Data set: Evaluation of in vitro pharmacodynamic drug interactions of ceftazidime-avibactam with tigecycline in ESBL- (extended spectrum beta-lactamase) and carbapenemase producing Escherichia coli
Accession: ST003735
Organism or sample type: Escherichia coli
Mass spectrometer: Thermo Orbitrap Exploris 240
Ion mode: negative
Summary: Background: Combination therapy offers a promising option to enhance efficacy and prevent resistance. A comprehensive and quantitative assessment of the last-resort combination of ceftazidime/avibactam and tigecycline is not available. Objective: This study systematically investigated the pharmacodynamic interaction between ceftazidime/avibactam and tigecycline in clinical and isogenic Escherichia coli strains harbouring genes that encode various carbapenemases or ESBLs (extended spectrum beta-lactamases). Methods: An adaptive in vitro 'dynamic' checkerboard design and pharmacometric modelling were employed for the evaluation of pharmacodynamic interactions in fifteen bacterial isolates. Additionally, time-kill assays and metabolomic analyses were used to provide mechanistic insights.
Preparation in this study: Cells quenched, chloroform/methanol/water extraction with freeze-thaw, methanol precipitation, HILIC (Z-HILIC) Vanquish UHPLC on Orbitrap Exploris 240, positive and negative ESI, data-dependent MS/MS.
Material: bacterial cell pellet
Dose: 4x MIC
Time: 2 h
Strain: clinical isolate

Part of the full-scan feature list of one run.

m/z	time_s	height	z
271.155	95	2.5e5	-
221.082	95	2.5e5	-
676.493	95	2.5e5	1
199.953	95	2.2e5	-
379.217	95	2.1e5	-
237.113	95	2.1e5	-
217.108	95	2.0e5	-
231.124	95	2.0e5	-
183.139	95	1.9e5	-
283.155	95	1.8e5	-
225.150	95	1.8e5	-
259.119	95	1.7e5	-
461.294	95	1.6e5	-
167.072	95	1.6e5	-
329.234	95	1.6e5	-
259.155	95	1.5e5	-
301.166	95	1.4e5	-
193.087	95	1.4e5	-
231.160	95	1.4e5	-
732.519	95	1.3e5	-
219.103	95	1.3e5	-
203.129	95	1.3e5	-
255.160	95	1.3e5	-
299.223	95	1.2e5	-
648.460	95	1.2e5	-
389.165	95	1.1e5	-
287.223	95	9.6e4	-
303.766	95	2.1e6	-
194.974	95	1.9e6	-
177.092	95	1.8e6	1
173.119	95	1.7e6	1
238.878	95	1.6e6	-
236.879	95	1.6e6	-
187.134	95	1.6e6	-
301.768	95	1.5e6	-
434.760	95	1.5e6	2
421.753	95	1.5e6	2
216.831	95	1.4e6	-
183.103	95	1.3e6	-
305.764	95	1.3e6	-
163.077	95	1.2e6	-
169.098	95	1.2e6	-
203.869	95	1.1e6	-
371.118	95	9.7e5	-
172.106	95	9.2e5	-
205.867	95	9.0e5	-
259.109	95	8.4e5	-
157.087	95	7.5e5	-
196.972	95	7.4e5	-
199.109	95	6.3e5	-
199.098	95	5.8e5	-
356.104	95	5.5e5	-
87.045	95	5.5e5	-
269.890	95	5.3e5	-
245.845	95	4.9e5	-
159.103	95	4.5e5	-
205.087	95	4.3e5	-
271.888	95	4.0e5	-
201.113	95	3.5e5	-
228.161	95	3.4e5	-
215.093	95	3.2e5	-
240.876	95	3.1e5	-
134.047	95	2.7e5	-
213.114	95	2.6e5	-
187.077	95	2.5e5	-
191.072	95	2.3e5	-
127.077	95	2.3e5	-
211.098	95	2.2e5	-
203.940	95	2.0e5	-
181.087	95	1.8e5	-
204.124	95	1.8e5	-
249.841	95	1.7e5	-
136.863	95	1.7e5	-
197.119	95	1.5e5	-
321.101	95	1.4e5	-
153.092	95	1.3e5	-
309.125	95	1.2e5	-
156.913	95	1.2e5	-
239.970	95	1.1e5	-
257.176	95	1.1e5	-
166.051	95	1.1e5	-
225.796	96	2.3e6	-
403.662	96	2.1e6	-
401.665	96	2.0e6	-
316.727	96	1.8e6	-
464.279	96	1.0e6	1
405.660	96	9.5e5	-
399.667	96	8.9e5	-
325.120	96	7.3e5	-
227.794	96	6.0e5	-
149.061	96	1.9e5	-
152.072	96	1.6e5	-
214.145	96	1.4e5	-
61.018	96	2.3e6	-
584.273	96	1.8e5	-
424.248	97	3.5e5	1
185.093	97	1.2e5	-
153.067	97	9.8e4	-
136.892	98	1.3e5	-
238.109	98	8.9e4	-
137.025	98	1.0e5	-
319.130	98	9.2e4	-
171.832	99	1.7e5	-
285.113	99	1.5e5	-
412.319	99	8.5e4	-
196.071	99	7.4e4	-
83.025	100	9.6e5	-
109.041	100	4.7e5	-
93.035	100	3.8e5	-
132.057	100	2.9e5	-
107.036	100	2.7e5	-
124.052	100	2.3e5	-
145.052	100	2.3e5	-
120.057	100	1.8e5	-
131.037	100	1.5e5	-
194.974	100	1.5e5	-
130.041	100	1.3e5	-
148.052	100	1.2e5	-
165.061	100	1.2e5	-
134.036	100	1.1e5	-
122.036	100	1.1e5	-
157.052	100	1.0e5	-
110.036	100	9.9e4	-
147.068	100	8.5e4	-
138.067	100	8.3e4	-
105.046	100	8.0e4	-
65.999	100	7.8e4	-
133.052	100	1.5e5	-
165.052	100	1.1e5	-
123.057	100	9.9e4	-
121.052	100	8.6e4	-
186.079	100	7.7e4	-
163.040	101	1.1e6	-
165.052	101	1.3e5	-
112.017	101	2.5e5	-
163.909	101	1.1e5	-
133.992	102	6.9e5	-
134.895	102	5.3e5	-
186.114	102	2.5e5	-
219.078	102	7.1e4	-
245.029	103	4.6e5	-
261.003	103	2.1e5	-
193.023	103	1.3e5	-
208.919	103	1.1e5	-
269.070	103	7.9e4	-
210.917	103	7.6e4	-
109.041	103	4.1e5	-
91.030	103	2.9e5	-
145.052	103	2.5e5	-
171.832	103	2.5e5	-
107.036	103	2.4e5	-
124.052	103	2.3e5	-
107.045	103	1.6e5	-
120.057	103	1.5e5	-
133.052	103	1.3e5	-
65.999	103	1.1e5	-
118.041	103	9.9e4	-
123.057	103	8.9e4	-
160.936	103	7.6e4	-
328.169	103	7.4e4	-
690.507	104	3.0e5	-
86.000	104	7.9e4	-
65.015	104	1.5e6	-
92.026	104	1.9e5	-
66.010	104	1.2e5	-
90.010	104	1.1e5	-
122.036	104	7.9e4	-
145.087	105	1.2e5	-
180.034	106	6.8e5	1
285.146	106	1.4e5	-
141.017	106	1.2e6	-
136.863	106	2.9e5	-
163.077	107	1.0e5	-
61.018	108	2.2e6	-
155.874	108	3.8e5	-
157.873	108	1.5e5	-
141.017	109	1.2e6	-
181.018	109	7.3e4	-
233.105	109	2.5e5	1
166.051	110	1.2e5	-
106.041	111	9.3e5	-
134.866	111	3.1e5	-
271.167	111	1.1e5	-
171.012	112	4.8e5	1
267.092	113	1.4e5	-
203.035	113	3.8e5	1
202.027	113	7.8e4	-
277.156	113	7.2e4	-
132.868	114	1.4e6	-
253.218	114	1.2e6	1
134.865	114	6.8e5	-
136.863	114	3.8e5	-
208.935	114	1.8e5	-
231.975	114	1.2e5	-
61.018	114	2.1e6	-
61.018	116	2.2e6	-
342.240	117	8.1e5	1
378.217	117	5.2e5	1
405.236	117	3.5e5	1
136.863	117	3.3e5	-
329.153	118	1.4e5	-
179.038	118	1.3e5	-
61.018	118	2.2e6	-
167.837	118	7.2e5	-
169.834	118	6.8e5	-
690.507	118	1.9e5	-
210.932	118	7.3e4	-
286.912	119	7.6e4	-
61.018	120	2.2e6	-
185.119	120	1.0e5	-
147.012	120	8.7e4	-
106.041	120	1.0e6	-
171.068	120	9.9e4	-
156.991	121	3.3e5	-
173.829	122	1.0e5	-
171.832	123	2.8e5	-
65.015	123	1.4e6	-
83.025	123	1.2e6	1
109.041	123	3.2e5	-
107.036	123	2.0e5	-
124.052	123	1.7e5	-
107.045	123	1.6e5	-
132.057	123	1.6e5	-
145.052	123	1.5e5	-
92.026	123	1.3e5	-
130.041	123	1.3e5	-
120.057	123	1.2e5	-
133.052	123	9.4e4	-
118.041	123	8.9e4	-
159.067	123	8.1e4	-
157.052	123	7.9e4	-
148.052	123	7.7e4	-
66.010	123	7.7e4	-
82.030	123	7.5e4	-
320.074	125	9.0e4	-
293.055	125	8.1e4	-
194.856	125	8.6e4	-
65.015	126	3.8e5	-
203.940	126	1.0e5	-
194.974	126	8.6e4	-
205.937	126	7.1e4	-
61.018	126	2.2e6	-
143.072	127	2.5e5	1
417.200	128	3.6e5	1
136.863	128	3.1e5	-
248.080	128	1.7e5	2
124.992	129	8.7e5	1
354.204	129	2.9e5	-
466.187	129	9.5e4	1
182.922	129	8.8e4	-
480.203	129	7.4e4	-
390.181	130	3.1e5	1
61.018	130	2.1e6	-
115.040	131	4.0e5	-
136.863	131	2.9e5	-
131.072	131	2.1e5	-
497.168	131	8.3e4	-
61.018	131	2.1e6	-
180.924	131	2.2e5	-
165.023	131	1.1e5	-
232.925	131	1.0e5	-
106.041	132	1.4e6	1
107.036	132	9.3e4	-
145.052	132	8.6e4	-
83.025	133	5.6e5	-
65.015	133	4.3e5	-
126.953	134	4.9e5	-
136.863	134	2.9e5	-
115.040	135	1.0e6	1
179.038	135	1.3e5	-
106.041	136	8.1e5	-
231.946	138	2.3e5	-
61.018	138	2.2e6	-
134.047	139	1.8e6	1
170.024	139	7.5e4	-
233.944	140	1.3e5	-
197.043	140	2.5e5	-
233.105	140	1.1e5	-
131.072	141	4.1e5	-
243.172	141	3.6e5	-
60.018	142	1.3e5	-
135.031	143	5.2e5	-
61.018	143	2.1e6	-
408.137	143	8.6e4	-
435.156	143	8.6e4	-
107.036	145	8.4e4	-
107.045	145	7.9e4	-
302.066	145	1.1e6	1
372.161	145	9.8e4	-
61.018	146	2.1e6	-
326.111	146	8.9e5	1
329.086	146	4.8e5	1
131.072	146	3.7e5	-
266.090	146	3.0e5	1
117.997	146	2.7e5	-
64.970	146	1.4e5	-
312.095	146	1.3e5	1
65.015	146	4.0e5	-
156.991	146	3.2e5	-
424.150	146	7.5e4	-
82.954	147	6.1e5	-
84.951	147	1.8e5	-
136.863	148	2.5e5	-
133.992	149	2.0e6	-
192.053	149	1.3e5	-
106.041	150	1.0e6	-
61.018	151	2.1e6	-
80.965	152	1.9e5	-
374.173	152	1.1e5	1
218.970	152	1.0e5	-
61.018	153	2.2e6	-
171.832	153	2.0e5	-
146.966	155	5.7e5	-
264.030	155	4.6e5	1
203.940	155	8.5e4	-
146.966	157	6.2e5	-
170.833	157	1.1e5	-
94.995	158	1.6e5	-
136.863	158	2.2e5	-
185.082	158	1.0e5	1
168.836	158	8.0e4	-
241.997	159	1.2e5	2
485.000	160	7.1e4	1
202.109	160	8.9e4	-
163.908	160	7.7e4	-
61.018	161	2.2e6	-
121.030	161	7.2e5	-
136.863	161	2.1e5	-
65.015	162	6.0e5	1
109.041	162	2.6e5	-
91.030	162	2.5e5	-
107.036	162	2.0e5	-
145.052	162	2.0e5	-
124.052	162	1.7e5	-
132.057	162	1.6e5	-
92.026	162	1.1e5	-
120.057	162	1.1e5	-
133.052	162	1.1e5	-
130.041	162	1.1e5	-
82.030	162	8.6e4	-
163.063	162	8.5e4	-
118.041	162	8.1e4	-
65.999	162	7.3e4	-
186.079	162	7.2e4	-
224.804	162	1.2e5	-
136.863	163	2.4e5	-
61.018	164	2.1e6	-
403.184	164	8.2e5	1
376.165	164	5.9e5	1
340.188	165	1.3e6	1
61.018	165	2.2e6	-
121.030	165	1.3e6	-
293.052	166	4.8e5	-
379.102	166	2.5e5	1
232.930	166	1.0e5	-
192.990	167	1.0e5	-
282.040	167	9.1e4	-
61.018	167	2.1e6	-
171.008	167	1.4e5	-
136.028	167	1.4e5	-
122.033	167	1.0e5	-
220.009	168	2.8e5	1
309.026	168	2.7e5	1
297.058	168	8.1e4	-
106.041	169	1.6e6	1
65.015	169	3.7e5	-
217.035	169	1.6e5	-
71.014	169	1.2e5	-
107.036	169	8.3e4	-
61.018	170	2.2e6	-
115.004	170	2.3e5	1
314.209	171	2.5e5	1
136.863	171	2.2e5	-
119.947	171	7.7e4	-
61.018	172	2.1e6	-
155.002	172	4.3e5	-
65.015	172	3.2e5	-
377.205	172	1.2e5	1
61.018	174	2.1e6	-
146.966	174	7.5e5	-
169.834	174	2.6e5	-
167.837	175	3.9e5	-
110.976	175	3.7e5	-
101.025	175	1.6e5	-
61.018	175	2.1e6	-
190.037	175	1.9e5	-
194.906	175	1.8e5	-
129.020	175	1.1e5	-
170.833	176	1.5e5	-
157.051	176	1.3e5	-
172.830	176	7.7e4	-
61.018	177	2.1e6	-
155.002	177	4.7e5	-
156.991	178	3.3e5	-
172.098	179	1.1e5	-
168.836	179	1.1e5	-
73.030	180	9.7e5	-
169.834	180	3.6e5	-
171.832	181	1.4e5	-
149.028	182	1.3e5	1
